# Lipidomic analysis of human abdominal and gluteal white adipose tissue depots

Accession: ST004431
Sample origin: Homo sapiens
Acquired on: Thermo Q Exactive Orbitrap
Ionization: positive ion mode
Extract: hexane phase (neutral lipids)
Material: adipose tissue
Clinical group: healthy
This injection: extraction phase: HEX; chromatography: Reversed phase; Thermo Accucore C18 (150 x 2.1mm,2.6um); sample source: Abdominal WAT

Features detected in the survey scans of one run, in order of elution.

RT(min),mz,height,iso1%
17.50,764.619,1.5e6,-
17.50,749.563,1.1e6,32
17.50,805.633,8.4e5,42
17.50,523.473,8.4e5,-
17.50,575.504,7.2e5,40
17.50,854.608,4.8e5,-
17.50,852.763,4.7e5,-
17.50,766.589,4.2e5,-
17.50,916.745,4.0e5,80
17.50,327.382,2.6e5,-
17.50,281.248,2.3e5,-
17.50,900.802,2.2e5,-
17.50,340.358,2.1e5,-
17.50,300.202,1.3e5,-
17.55,828.707,1.5e6,57
17.55,799.683,5.1e5,-
17.55,968.772,4.5e5,67
17.55,932.828,3.9e5,-
17.55,396.367,2.2e5,-
17.59,816.772,9.5e5,56
17.59,816.811,4.7e5,-
17.59,880.793,4.5e5,67
17.59,880.628,4.3e5,63
17.59,847.748,3.3e5,-
17.59,879.621,2.8e5,-
17.59,816.581,2.8e5,-
17.59,518.430,2.0e5,-
17.59,957.637,1.9e5,-
17.59,328.248,1.7e5,-
17.59,593.598,1.5e5,-
17.63,774.662,1.7e6,49
17.63,854.724,1.6e6,60
17.63,904.794,1.3e6,60
17.63,863.691,1.0e6,83
17.63,909.752,7.9e5,-
17.63,908.750,3.9e5,-
17.63,354.285,3.0e5,-
17.63,724.611,2.0e5,-
17.68,859.678,3.6e5,-
17.68,906.642,3.2e5,62
17.68,942.686,2.1e5,-
17.68,833.662,1.8e5,-
17.72,1129.316,1.5e6,89
17.72,1128.315,1.3e6,-
17.72,888.655,3.6e5,-
17.72,773.665,3.5e5,-
17.72,821.730,3.1e5,-
17.72,311.929,1.3e5,-
17.77,825.698,3.2e5,-
17.77,932.655,2.4e5,64
17.77,551.503,1.8e5,-
17.81,860.733,1.2e6,57
17.81,878.778,1.2e6,57
17.81,842.790,5.0e5,62
17.81,913.768,4.7e5,-
17.81,842.615,3.2e5,-
17.81,774.732,2.7e5,-
17.81,343.296,2.7e5,-
17.81,842.832,2.5e5,-
17.81,686.202,2.0e5,-
17.86,861.638,9.0e5,55
17.86,913.669,5.8e5,55
17.86,626.537,1.7e5,-
17.86,344.228,1.6e5,-
17.90,886.747,1.4e6,-
17.90,943.759,3.5e5,-
17.90,853.768,2.2e5,-
17.90,286.238,1.9e5,-
17.90,277.129,1.9e5,-
17.90,966.812,1.5e5,-
17.94,773.606,1.2e6,43
17.94,944.826,1.2e6,64
17.94,967.698,5.4e5,70
17.94,447.347,2.4e5,-
17.94,891.706,2.1e5,-
17.94,611.185,1.2e5,-
17.99,949.726,1.5e6,67
17.99,825.638,1.1e6,57
17.99,939.741,6.8e5,68
17.99,251.047,5.9e5,-
17.99,909.773,4.8e5,-
17.99,423.199,3.8e5,-
17.99,973.803,1.9e5,-
17.99,372.320,1.8e5,-
17.99,527.435,1.7e5,-
17.99,958.674,1.7e5,-
17.99,879.821,1.6e5,-
17.99,439.151,1.3e5,-
17.99,439.315,1.3e5,-
18.03,799.623,1.4e6,55
18.03,452.323,6.7e5,-
18.03,776.751,6.6e5,60
18.03,747.590,6.6e5,-
18.03,965.700,4.0e5,75
18.03,885.694,3.8e5,81
18.03,273.168,3.8e5,-
18.03,481.426,2.5e5,-
18.03,343.131,2.4e5,-
18.03,408.369,2.4e5,-
18.03,515.892,1.9e5,-
18.03,422.883,1.7e5,-
18.03,299.110,1.6e5,-
18.03,729.521,1.6e5,-
18.03,493.123,1.6e5,-
18.03,313.366,1.5e5,-
18.03,453.396,1.3e5,-
18.08,413.267,1.2e6,-
18.08,887.753,9.5e5,-
18.08,947.846,5.3e5,73
18.08,942.699,5.1e5,-
18.08,953.744,4.6e5,69
18.08,436.343,3.4e5,-
18.08,994.783,2.6e5,-
18.08,314.147,1.9e5,-
18.08,437.876,1.8e5,-
18.08,259.133,1.7e5,-
18.08,624.848,1.7e5,-
18.08,852.797,1.6e5,-
18.08,665.461,1.5e5,-
18.12,913.725,9.4e5,61
18.12,910.747,8.4e5,62
18.12,858.718,6.7e5,80
18.12,868.652,4.3e5,58
18.12,877.667,3.5e5,-
18.12,379.917,2.8e5,-
18.12,335.125,2.7e5,-
18.12,376.306,1.4e5,-
18.17,923.711,1.7e6,72
18.17,851.655,6.4e5,49
18.17,939.686,5.1e5,53
18.17,674.411,1.5e5,-
18.21,887.710,1.0e6,62
18.21,968.771,9.1e5,-
18.21,941.695,8.0e5,-
18.21,950.792,5.1e5,47
18.21,802.766,5.0e5,69
18.21,634.876,2.5e5,-
18.21,379.252,1.5e5,-
18.26,848.767,1.6e6,47
18.26,884.732,1.2e6,67
18.26,951.740,7.7e5,60
18.26,312.363,6.3e5,-
18.26,903.820,4.4e5,-
18.26,943.699,3.4e5,-
18.26,540.448,2.8e5,-
18.26,654.567,2.1e5,-
18.26,251.000,1.6e5,-
18.30,1068.349,1.6e6,-
18.30,1070.351,1.4e6,62
18.30,882.642,6.8e5,-
18.30,932.774,4.9e5,86
18.30,252.189,1.7e5,-
18.34,932.828,1.6e6,64
18.34,548.477,1.0e6,-
18.34,792.828,1.0e6,-
18.34,874.787,9.2e5,-
18.34,603.534,7.3e5,51
18.34,938.783,3.9e5,-
18.34,403.233,2.8e5,-
18.39,906.756,1.4e6,56
18.39,855.726,1.2e6,-
18.39,917.680,1.1e6,-
18.39,856.627,4.5e5,-
18.43,766.599,1.4e6,-
18.43,908.652,5.4e5,-
18.43,332.331,3.3e5,-
18.43,646.380,3.2e5,-
18.47,577.519,1.7e6,35
18.47,573.487,1.5e6,41
18.47,801.693,1.3e6,-
18.47,849.758,5.6e5,-
18.47,419.247,4.2e5,-
18.52,818.598,1.2e6,-
18.52,802.699,1.1e6,-
18.52,764.641,3.7e5,-
18.56,970.786,1.6e6,69
18.56,775.684,7.4e5,-
18.56,810.718,6.7e5,-
18.56,341.305,3.9e5,-
18.60,845.810,1.6e6,-
18.60,761.603,1.4e6,-
18.60,545.457,1.0e6,47
18.60,263.237,4.8e5,-
18.60,327.382,3.3e5,-
18.65,828.708,1.5e6,62
18.65,599.503,1.2e6,-
18.65,860.732,7.1e5,-
18.69,604.581,1.1e6,-
18.69,551.503,6.0e5,-
18.74,896.889,1.5e6,-
18.74,844.847,1.4e6,-
18.74,879.744,1.0e6,-
18.74,844.608,9.3e5,-
18.78,827.710,1.1e6,-
18.78,880.740,1.1e6,-
18.78,926.810,1.1e6,-
18.78,852.704,9.2e5,-
18.78,517.430,4.5e5,-
18.78,544.458,4.4e5,-
18.78,728.516,4.3e5,-
18.78,291.253,2.4e5,-
18.82,851.792,4.5e5,-
18.82,305.303,4.2e5,-
18.87,446.275,1.3e6,-
18.87,915.680,5.2e5,-
18.87,960.685,5.1e5,-
18.87,474.307,4.5e5,-
18.87,802.698,3.6e5,-
18.87,380.337,2.9e5,-
18.87,565.568,2.7e5,-
18.91,752.673,1.4e6,58
18.91,597.487,7.9e5,-
18.91,802.765,6.5e5,-
18.91,933.672,6.0e5,73
18.91,942.809,5.9e5,-
18.91,724.684,4.4e5,64
18.91,1011.680,3.6e5,-
18.91,776.713,3.4e5,-
18.91,327.253,2.9e5,-
18.91,654.571,2.0e5,-
18.95,853.731,1.5e6,-
18.95,879.672,4.9e5,-
18.95,865.762,3.7e5,-
18.95,533.457,2.6e5,-
19.00,941.704,8.5e5,-
19.00,776.752,8.0e5,-
19.00,563.505,6.3e5,-
19.00,355.284,2.2e5,-
19.04,801.642,1.1e6,61
19.04,535.473,5.4e5,42
19.04,464.359,5.1e5,-
19.04,481.425,4.8e5,-
19.04,369.125,3.8e5,-
19.04,610.539,2.7e5,-
19.08,853.667,1.5e6,43
19.08,750.697,5.8e5,56
19.08,917.798,3.6e5,-
19.08,765.683,3.4e5,-
19.08,343.295,2.4e5,-
19.08,527.434,1.7e5,-
19.13,879.686,1.5e6,50
19.13,418.244,1.3e6,-
19.13,947.844,7.2e5,-
19.13,905.694,6.4e5,77
19.13,507.441,5.4e5,-
19.13,561.487,5.3e5,-
19.13,913.807,4.4e5,-
19.13,878.811,4.3e5,-
19.13,976.892,3.9e5,-
19.13,430.914,3.8e5,-
19.13,684.205,3.2e5,-
19.13,419.316,3.2e5,-
19.13,624.237,2.3e5,-
19.13,681.486,2.3e5,-
19.17,509.457,7.9e5,-
19.17,976.832,7.0e5,56
19.17,937.802,6.1e5,-
19.17,931.701,4.9e5,-
19.17,327.008,4.5e5,-
19.17,362.926,3.6e5,-
19.17,273.167,3.1e5,-
19.17,413.267,2.9e5,-
19.17,284.295,2.7e5,-
19.17,357.147,2.5e5,-
19.17,371.163,1.9e5,-
19.17,372.320,1.6e5,-
19.17,251.201,1.6e5,-
19.21,778.767,1.5e6,42
19.21,995.728,7.8e5,-
19.21,998.815,7.8e5,73
19.21,940.797,4.6e5,-
19.21,329.005,4.0e5,-
19.21,752.638,3.0e5,-
19.21,698.256,2.4e5,-
19.26,614.485,2.9e5,-
19.30,420.332,3.5e5,-
19.39,945.713,1.2e6,-
19.39,339.289,5.2e5,-
19.60,574.492,1.2e6,-
19.69,263.237,6.2e5,-
19.82,551.505,1.3e6,-
19.82,873.607,1.1e6,-
19.91,663.454,7.3e5,-
20.00,835.677,1.7e6,-
20.00,920.721,1.4e6,-
20.00,304.300,1.2e6,-
20.00,846.863,9.4e5,-
20.00,589.520,6.4e5,-
20.00,959.732,5.5e5,-
20.00,526.432,4.6e5,-
20.00,828.745,4.1e5,-
20.00,362.226,3.2e5,-
20.04,847.843,1.3e6,-
20.04,819.731,7.0e5,-
20.04,802.730,5.9e5,-
20.04,419.248,5.7e5,-
20.04,971.743,4.5e5,-
20.04,496.422,3.9e5,-
20.08,804.743,1.6e6,36
20.08,516.427,7.8e5,-
20.08,378.249,5.8e5,-
20.08,267.196,2.6e5,-
20.13,509.457,1.2e6,36
20.13,561.489,1.1e6,-
20.13,395.364,1.0e6,-
20.13,942.813,8.6e5,-
20.13,906.792,6.6e5,-
20.13,892.791,5.7e5,-
20.13,272.259,5.6e5,-
20.13,482.406,5.3e5,-
20.13,313.274,4.7e5,-
20.13,684.490,4.4e5,-
20.17,726.698,1.5e6,49
20.17,535.473,1.5e6,-
20.17,587.505,4.9e5,-
20.17,371.316,4.5e5,-
20.17,452.395,3.0e5,-
20.21,552.412,6.8e5,-
20.21,998.750,6.0e5,-
20.21,279.159,4.5e5,-
20.21,565.567,3.5e5,-
20.21,329.006,3.0e5,-
20.26,916.794,9.5e5,-
20.26,830.760,7.1e5,-
20.26,971.727,7.0e5,-
20.26,596.438,5.8e5,-
20.26,964.832,4.9e5,-
20.26,313.144,4.7e5,-
20.30,537.489,1.2e6,-
20.30,368.425,5.1e5,-
20.35,854.767,1.6e6,55
20.39,875.601,1.2e6,-
20.43,940.826,9.4e5,-
20.48,831.744,1.5e6,-
20.48,930.838,1.0e6,-
20.56,339.290,4.4e5,-
20.69,508.386,4.5e5,-
20.78,843.686,1.4e6,-
20.82,900.920,1.4e6,-
20.82,521.457,4.8e5,-
20.82,438.379,4.6e5,-
20.87,900.682,1.0e6,-
20.91,263.237,6.9e5,-
20.91,768.708,6.4e5,-
20.91,833.745,6.4e5,-
20.91,272.259,4.7e5,-
20.96,817.668,1.1e6,-
20.96,495.442,8.7e5,-
20.96,922.730,8.6e5,-
20.96,596.437,6.0e5,-
20.96,512.416,4.5e5,-
21.00,921.727,8.8e5,-
21.00,906.798,3.9e5,-
21.04,313.274,5.3e5,-
21.04,394.353,3.4e5,-
21.09,935.728,1.7e6,75
21.09,882.792,1.6e6,-
21.09,926.721,1.3e6,-
21.09,418.244,1.1e6,-
21.09,845.761,9.8e5,-
21.09,663.454,8.0e5,-
21.09,870.790,6.0e5,-
21.09,392.288,5.4e5,-
21.09,526.432,4.5e5,-
21.09,488.396,3.6e5,-
21.13,934.820,1.2e6,74
21.13,884.806,1.2e6,70
21.13,535.510,8.5e5,32
21.13,1004.863,7.5e5,-
21.13,251.186,7.2e5,-
21.13,818.761,7.0e5,-
21.13,961.744,6.2e5,-
21.13,561.525,4.8e5,-
21.13,300.290,2.8e5,-
21.17,939.821,1.4e6,-
21.17,919.772,1.2e6,-
21.17,947.733,7.8e5,82
21.17,591.534,6.1e5,-
21.17,785.701,5.7e5,-
21.17,612.556,5.2e5,-
21.17,378.249,5.0e5,-
21.22,361.222,1.5e6,-
21.22,509.493,9.6e5,-
21.22,795.728,7.6e5,-
21.22,958.792,6.3e5,-
21.22,464.359,4.7e5,-
21.22,368.426,4.3e5,-
21.26,516.427,6.5e5,-
21.26,508.385,3.9e5,-
21.35,482.406,4.4e5,-
21.39,312.362,6.0e5,-
21.52,847.759,8.7e5,-
21.61,875.983,1.0e6,-
21.74,605.550,1.4e6,-
21.74,834.763,1.4e6,69
21.79,601.520,1.4e6,-
21.83,851.585,1.6e6,104
21.87,850.945,1.7e6,-
21.87,849.973,7.4e5,97
21.96,933.788,1.1e6,-
